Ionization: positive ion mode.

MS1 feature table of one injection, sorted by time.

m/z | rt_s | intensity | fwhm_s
415.308 | 1038 | 2.2e1 | 8
625.531 | 1038 | 1.5e1 | 4
683.626 | 1038 | 4.0e1 | 6
539.536 | 1038 | 3.8e1 | 10
506.478 | 1038 | 3.1e1 | 4
339.351 | 1038 | 2.6e1 | 4
764.754 | 1038 | 1.2e1 | 5
574.533 | 1039 | 4.8e1 | 11
691.522 | 1039 | 4.2e1 | 3
600.545 | 1039 | 3.8e1 | 5
520.491 | 1039 | 3.7e1 | 5
519.468 | 1039 | 2.9e1 | 9
569.591 | 1039 | 2.7e1 | 8
570.599 | 1039 | 2.4e1 | 4
408.366 | 1039 | 1.7e1 | 8
513.430 | 1039 | 1.6e1 | 4
357.268 | 1039 | 4.1e1 | 3
441.310 | 1039 | 3.4e1 | 7
703.695 | 1039 | 2.7e1 | 6
542.565 | 1039 | 2.2e1 | 5
643.579 | 1040 | 4.1e1 | 4
627.559 | 1040 | 3.3e1 | 5
545.487 | 1040 | 2.9e1 | 8
385.291 | 1040 | 2.7e1 | 4
675.658 | 1040 | 4.0e1 | 14
587.520 | 1040 | 4.0e1 | 4
673.633 | 1040 | 3.9e1 | 8
523.502 | 1040 | 3.0e1 | 10
226.955 | 1040 | 2.2e1 | 8
366.328 | 1040 | 1.6e1 | 6
149.935 | 1040 | 1.4e1 | 3
536.525 | 1041 | 4.9e1 | 6
724.682 | 1041 | 3.7e1 | 15
273.173 | 1041 | 3.3e1 | 8
498.404 | 1041 | 2.2e1 | 9
304.980 | 1041 | 1.5e1 | 8
557.591 | 1041 | 1.3e1 | 5
551.539 | 1041 | 3.9e1 | 12
598.628 | 1041 | 3.1e1 | 6
217.106 | 1041 | 3.0e1 | 10
719.550 | 1041 | 3.0e1 | 3
391.294 | 1041 | 2.4e1 | 8
743.508 | 1041 | 1.7e1 | 4
716.684 | 1042 | 4.9e1 | 8
668.634 | 1042 | 4.4e1 | 4
625.636 | 1042 | 3.2e1 | 6
713.658 | 1042 | 2.4e1 | 7
102.094 | 1042 | 2.3e1 | 11
501.395 | 1042 | 1.7e1 | 7
601.548 | 1042 | 4.6e1 | 16
670.629 | 1042 | 4.1e1 | 3
584.508 | 1042 | 3.0e1 | 5
525.524 | 1042 | 2.4e1 | 6
507.463 | 1042 | 2.1e1 | 3
183.199 | 1042 | 1.3e1 | 5
481.462 | 1042 | 1.2e1 | 4
692.690 | 1043 | 5.0e1 | 8
677.657 | 1043 | 3.8e1 | 4
613.550 | 1043 | 3.8e1 | 5
611.635 | 1043 | 3.7e1 | 7
570.601 | 1043 | 2.6e1 | 5
747.554 | 1043 | 2.5e1 | 7
514.535 | 1043 | 2.3e1 | 4
645.609 | 1043 | 4.7e1 | 9
553.555 | 1043 | 4.6e1 | 8
687.640 | 1043 | 3.9e1 | 10
698.645 | 1043 | 3.6e1 | 4
547.496 | 1043 | 3.4e1 | 4
747.584 | 1043 | 3.2e1 | 8
406.337 | 1043 | 2.5e1 | 15
487.363 | 1043 | 2.4e1 | 4
103.960 | 1043 | 2.2e1 | 15
505.452 | 1043 | 2.2e1 | 8
517.441 | 1043 | 2.0e1 | 6
682.654 | 1044 | 4.3e1 | 7
599.533 | 1044 | 4.0e1 | 8
597.619 | 1044 | 3.3e1 | 14
537.524 | 1044 | 3.1e1 | 13
339.354 | 1044 | 2.4e1 | 8
642.591 | 1044 | 4.5e1 | 8
575.533 | 1044 | 4.4e1 | 10
629.575 | 1044 | 4.3e1 | 9
637.648 | 1044 | 4.2e1 | 4
670.613 | 1044 | 4.1e1 | 3
313.238 | 1044 | 3.7e1 | 10
691.677 | 1044 | 3.6e1 | 7
583.607 | 1044 | 3.5e1 | 6
445.319 | 1044 | 3.5e1 | 11
523.497 | 1044 | 2.8e1 | 5
545.480 | 1044 | 2.8e1 | 4
380.337 | 1044 | 1.6e1 | 5
631.598 | 1045 | 4.7e1 | 4
718.703 | 1045 | 4.3e1 | 10
763.521 | 1045 | 4.1e1 | 4
506.475 | 1045 | 2.1e1 | 6
331.219 | 1045 | 1.4e1 | 7
170.102 | 1045 | 1.2e1 | 6
536.517 | 1045 | 4.8e1 | 13
645.601 | 1045 | 4.8e1 | 5
357.266 | 1045 | 4.4e1 | 6
585.510 | 1045 | 3.1e1 | 5
695.491 | 1045 | 2.3e1 | 5
410.351 | 1045 | 1.5e1 | 4
765.522 | 1046 | 4.3e1 | 5
385.296 | 1046 | 3.4e1 | 10
733.569 | 1046 | 2.7e1 | 5
531.464 | 1046 | 2.5e1 | 3
391.288 | 1046 | 2.4e1 | 4
528.419 | 1046 | 1.9e1 | 3
597.519 | 1046 | 1.8e1 | 3
696.659 | 1046 | 4.6e1 | 5
534.505 | 1046 | 3.9e1 | 19
539.526 | 1046 | 3.6e1 | 5
587.531 | 1046 | 3.6e1 | 10
561.504 | 1046 | 3.3e1 | 5
521.488 | 1046 | 3.1e1 | 4
556.592 | 1046 | 2.4e1 | 5
413.275 | 1047 | 3.5e1 | 7
399.322 | 1047 | 2.7e1 | 6
705.694 | 1047 | 2.4e1 | 7
265.968 | 1047 | 2.3e1 | 7
543.450 | 1047 | 1.9e1 | 4
479.444 | 1047 | 1.2e1 | 6
573.507 | 1047 | 3.7e1 | 7
558.506 | 1047 | 2.2e1 | 4
686.458 | 1047 | 1.8e1 | 4
583.497 | 1047 | 1.7e1 | 5
600.536 | 1048 | 4.1e1 | 7
583.598 | 1048 | 3.6e1 | 7
685.633 | 1048 | 3.1e1 | 6
533.488 | 1048 | 2.7e1 | 6
691.507 | 1048 | 2.1e1 | 4
531.481 | 1048 | 2.1e1 | 6
500.512 | 1048 | 1.6e1 | 10
615.565 | 1049 | 4.7e1 | 5
663.474 | 1049 | 4.7e1 | 8
524.522 | 1049 | 3.9e1 | 6
496.490 | 1049 | 3.1e1 | 14
102.092 | 1049 | 2.4e1 | 8
786.657 | 1049 | 2.1e1 | 5
619.456 | 1049 | 2.0e1 | 4
452.411 | 1049 | 1.8e1 | 5
662.460 | 1049 | 1.6e1 | 4
665.472 | 1049 | 1.4e1 | 3
574.535 | 1049 | 4.7e1 | 6
523.510 | 1049 | 2.9e1 | 3
371.276 | 1049 | 2.8e1 | 6
561.518 | 1050 | 4.6e1 | 13
413.268 | 1050 | 3.7e1 | 5
655.603 | 1050 | 3.6e1 | 2
585.517 | 1050 | 3.4e1 | 9
539.538 | 1050 | 3.3e1 | 9
685.437 | 1050 | 3.2e1 | 4
542.565 | 1050 | 2.8e1 | 12
498.510 | 1050 | 1.8e1 | 4
136.027 | 1050 | 1.2e1 | 3
661.468 | 1050 | 4.8e1 | 3
560.516 | 1050 | 4.2e1 | 22
484.484 | 1050 | 2.1e1 | 5
543.469 | 1050 | 1.9e1 | 4
158.968 | 1050 | 1.9e1 | 5
528.558 | 1050 | 1.6e1 | 9
527.440 | 1050 | 1.5e1 | 5
575.405 | 1050 | 1.5e1 | 4
512.420 | 1050 | 1.5e1 | 6
335.286 | 1050 | 1.4e1 | 4
477.422 | 1050 | 1.3e1 | 5
716.688 | 1051 | 4.3e1 | 11
600.547 | 1051 | 4.2e1 | 6
659.615 | 1051 | 4.1e1 | 7
671.616 | 1051 | 3.7e1 | 10
712.677 | 1051 | 3.6e1 | 4
510.504 | 1051 | 3.6e1 | 9
508.484 | 1051 | 3.4e1 | 8
541.555 | 1051 | 2.2e1 | 6
516.439 | 1051 | 1.7e1 | 7
515.429 | 1051 | 1.5e1 | 5
586.537 | 1051 | 4.0e1 | 13
547.503 | 1051 | 3.2e1 | 10
756.716 | 1051 | 3.1e1 | 3
714.675 | 1051 | 3.1e1 | 6
541.444 | 1051 | 1.9e1 | 8
304.972 | 1051 | 1.6e1 | 3
429.323 | 1052 | 3.1e1 | 6
512.523 | 1052 | 2.5e1 | 5
598.636 | 1052 | 2.3e1 | 5
124.092 | 1052 | 1.5e1 | 6
696.666 | 1052 | 4.5e1 | 3
642.596 | 1052 | 3.5e1 | 6
700.642 | 1052 | 3.3e1 | 5
774.728 | 1052 | 1.6e1 | 7
704.685 | 1053 | 4.7e1 | 3
628.590 | 1053 | 3.9e1 | 5
627.569 | 1053 | 3.6e1 | 9
669.613 | 1053 | 3.3e1 | 5
112.090 | 1053 | 2.9e1 | 22
520.502 | 1053 | 2.4e1 | 4
366.329 | 1053 | 1.8e1 | 9
567.568 | 1053 | 4.9e1 | 12
357.264 | 1053 | 4.6e1 | 10
487.376 | 1053 | 3.1e1 | 4
486.503 | 1053 | 1.5e1 | 5
548.520 | 1054 | 4.9e1 | 14
102.130 | 1054 | 4.0e1 | 37
498.500 | 1054 | 2.9e1 | 6
509.486 | 1054 | 2.7e1 | 6
399.310 | 1054 | 2.6e1 | 6
505.457 | 1054 | 1.8e1 | 6
147.938 | 1054 | 1.2e1 | 3
670.618 | 1054 | 4.1e1 | 3
569.585 | 1054 | 3.5e1 | 10
530.473 | 1054 | 1.8e1 | 5
497.486 | 1054 | 1.3e1 | 3
689.678 | 1055 | 3.3e1 | 4
273.172 | 1055 | 3.0e1 | 18
541.555 | 1055 | 2.2e1 | 8
401.290 | 1055 | 3.8e1 | 19
217.110 | 1055 | 3.6e1 | 24
145.990 | 1055 | 3.2e1 | 7
531.381 | 1055 | 1.8e1 | 6
733.534 | 1055 | 1.8e1 | 4
479.436 | 1055 | 1.7e1 | 4
394.350 | 1055 | 1.3e1 | 3
562.530 | 1056 | 4.7e1 | 4
512.514 | 1056 | 3.4e1 | 6
687.634 | 1056 | 3.1e1 | 8
595.491 | 1056 | 1.6e1 | 3
477.415 | 1056 | 1.5e1 | 4
589.546 | 1056 | 4.7e1 | 5
129.991 | 1056 | 3.4e1 | 17
385.298 | 1056 | 2.7e1 | 8
445.308 | 1056 | 2.6e1 | 4
519.463 | 1056 | 2.2e1 | 5
102.093 | 1056 | 2.0e1 | 2
654.633 | 1057 | 4.5e1 | 6
684.628 | 1057 | 3.8e1 | 9
489.344 | 1057 | 2.4e1 | 6
341.271 | 1057 | 1.8e1 | 5
327.253 | 1057 | 1.4e1 | 4
672.639 | 1057 | 4.7e1 | 4
708.692 | 1057 | 4.6e1 | 8
709.517 | 1057 | 1.6e1 | 7
514.537 | 1057 | 1.5e1 | 7
579.570 | 1058 | 4.7e1 | 7
573.499 | 1058 | 4.1e1 | 6
724.694 | 1058 | 3.8e1 | 7
520.486 | 1058 | 2.9e1 | 5
498.890 | 1058 | 2.2e1 | 4
731.723 | 1058 | 1.8e1 | 5
158.970 | 1058 | 4.9e1 | 12
615.565 | 1058 | 4.7e1 | 10
668.618 | 1058 | 4.6e1 | 5
546.505 | 1058 | 3.1e1 | 6
430.915 | 1058 | 2.9e1 | 10
545.480 | 1058 | 2.9e1 | 4
584.621 | 1058 | 2.9e1 | 6
555.472 | 1058 | 2.0e1 | 4
656.615 | 1059 | 5.0e1 | 4
710.660 | 1059 | 3.9e1 | 3
583.604 | 1059 | 2.9e1 | 4
663.468 | 1059 | 2.8e1 | 4
723.675 | 1059 | 2.3e1 | 5
722.692 | 1059 | 4.7e1 | 5
526.536 | 1059 | 3.5e1 | 7
751.528 | 1059 | 3.4e1 | 13
570.602 | 1059 | 2.7e1 | 7
135.006 | 1059 | 1.8e1 | 6
566.905 | 1059 | 1.8e1 | 3
718.689 | 1060 | 4.3e1 | 6
401.946 | 1060 | 2.3e1 | 4
719.548 | 1060 | 2.2e1 | 3
752.721 | 1060 | 1.8e1 | 5
645.603 | 1060 | 4.8e1 | 2
601.549 | 1060 | 4.6e1 | 9
573.517 | 1060 | 4.6e1 | 14
339.359 | 1060 | 1.5e1 | 7
702.687 | 1061 | 4.7e1 | 9
700.666 | 1061 | 4.5e1 | 12
671.625 | 1061 | 3.7e1 | 7
537.522 | 1061 | 3.4e1 | 3
521.477 | 1061 | 3.2e1 | 12
547.493 | 1061 | 2.9e1 | 7
444.336 | 1061 | 1.2e1 | 4
589.542 | 1061 | 4.8e1 | 9
642.592 | 1061 | 4.8e1 | 3
536.513 | 1061 | 4.4e1 | 9
547.504 | 1061 | 4.0e1 | 6
599.529 | 1061 | 3.6e1 | 3
510.509 | 1061 | 3.3e1 | 4
170.100 | 1061 | 1.2e1 | 3
402.292 | 1061 | 1.2e1 | 4
726.676 | 1062 | 2.8e1 | 3
543.454 | 1062 | 2.7e1 | 6
544.486 | 1062 | 2.6e1 | 7
531.459 | 1062 | 2.4e1 | 6
487.357 | 1062 | 1.8e1 | 4
410.354 | 1062 | 1.5e1 | 7
145.969 | 1062 | 1.1e1 | 5
539.542 | 1062 | 3.6e1 | 9
570.591 | 1062 | 3.2e1 | 3
687.656 | 1062 | 3.0e1 | 3
496.488 | 1062 | 2.4e1 | 11
539.528 | 1063 | 4.7e1 | 5
698.648 | 1063 | 4.6e1 | 8
551.535 | 1063 | 4.6e1 | 18
265.970 | 1063 | 4.3e1 | 5
692.714 | 1063 | 3.5e1 | 5
685.627 | 1063 | 3.5e1 | 6
429.316 | 1063 | 2.9e1 | 4
542.460 | 1063 | 2.6e1 | 5
743.701 | 1063 | 2.5e1 | 7
583.487 | 1063 | 2.2e1 | 4
685.441 | 1063 | 1.9e1 | 7
469.925 | 1063 | 1.7e1 | 5
657.596 | 1063 | 4.8e1 | 6
643.595 | 1063 | 4.5e1 | 7
563.539 | 1063 | 4.0e1 | 3
357.268 | 1063 | 3.6e1 | 6
597.620 | 1063 | 2.8e1 | 7
406.331 | 1063 | 2.5e1 | 5
498.501 | 1063 | 2.4e1 | 6
484.382 | 1063 | 1.9e1 | 5
508.484 | 1064 | 2.6e1 | 6
505.458 | 1064 | 2.0e1 | 5
484.493 | 1064 | 1.9e1 | 5
465.421 | 1064 | 1.3e1 | 5
575.531 | 1064 | 4.8e1 | 23
526.530 | 1064 | 4.4e1 | 5
522.507 | 1064 | 4.2e1 | 14
530.483 | 1064 | 2.1e1 | 4
614.556 | 1065 | 4.7e1 | 4
553.551 | 1065 | 4.1e1 | 7
656.613 | 1065 | 3.7e1 | 3
555.567 | 1065 | 3.2e1 | 4
413.281 | 1065 | 3.0e1 | 9
689.542 | 1065 | 2.5e1 | 4
703.701 | 1065 | 2.3e1 | 4
415.304 | 1065 | 2.0e1 | 7
670.635 | 1065 | 4.6e1 | 6
542.572 | 1065 | 2.4e1 | 6
524.512 | 1066 | 4.7e1 | 5
601.547 | 1066 | 4.3e1 | 3
599.529 | 1066 | 4.1e1 | 4
641.577 | 1066 | 3.8e1 | 4
525.516 | 1066 | 3.5e1 | 5
556.579 | 1066 | 3.0e1 | 10
518.474 | 1066 | 2.7e1 | 4
493.450 | 1066 | 2.6e1 | 3
480.456 | 1066 | 2.0e1 | 3
533.482 | 1066 | 3.5e1 | 3
720.734 | 1066 | 3.3e1 | 4
106.086 | 1066 | 1.5e1 | 3
775.596 | 1066 | 1.4e1 | 4
615.567 | 1067 | 4.7e1 | 2
711.659 | 1067 | 2.6e1 | 3
750.710 | 1067 | 1.9e1 | 3
637.642 | 1067 | 4.4e1 | 5
535.502 | 1067 | 3.5e1 | 3
557.476 | 1067 | 2.8e1 | 5
330.892 | 1069 | 4.5e1 | 3
373.795 | 1069 | 3.9e1 | 2
107.963 | 1069 | 3.7e1 | 2
137.970 | 1070 | 5.0e1 | 4
224.995 | 1070 | 4.5e1 | 3
201.983 | 1070 | 4.3e1 | 3
458.743 | 1070 | 4.2e1 | 4
247.883 | 1070 | 2.4e1 | 3
126.973 | 1071 | 3.9e1 | 5
520.729 | 1071 | 2.7e1 | 2
434.719 | 1071 | 2.0e1 | 6
178.992 | 1072 | 2.6e1 | 3
446.722 | 1072 | 1.9e1 | 6
199.987 | 1072 | 2.7e1 | 4
214.897 | 1072 | 2.4e1 | 4
130.011 | 1072 | 2.4e1 | 4
425.762 | 1073 | 4.4e1 | 4
353.837 | 1073 | 4.7e1 | 3
212.884 | 1073 | 3.0e1 | 4
217.867 | 1073 | 2.6e1 | 3
133.931 | 1074 | 4.1e1 | 3
230.892 | 1074 | 1.3e1 | 6
293.859 | 1074 | 3.7e1 | 5
187.964 | 1075 | 1.9e1 | 5
102.015 | 1075 | 1.8e1 | 16
492.719 | 1075 | 1.2e1 | 3
130.013 | 1075 | 2.0e1 | 7
277.868 | 1075 | 1.6e1 | 3
273.900 | 1075 | 1.5e1 | 8
141.005 | 1076 | 1.7e1 | 3
137.991 | 1076 | 2.1e1 | 5
163.995 | 1076 | 1.9e1 | 3
236.942 | 1076 | 1.3e1 | 5
176.976 | 1077 | 1.9e1 | 3
105.967 | 1077 | 1.0e1 | 5
157.971 | 1077 | 8.9e0 | 7
480.718 | 1077 | 2.1e1 | 4
454.783 | 1077 | 1.4e1 | 3
108.968 | 1077 | 1.1e1 | 5
126.962 | 1078 | 3.2e1 | 7
146.979 | 1078 | 2.9e1 | 8
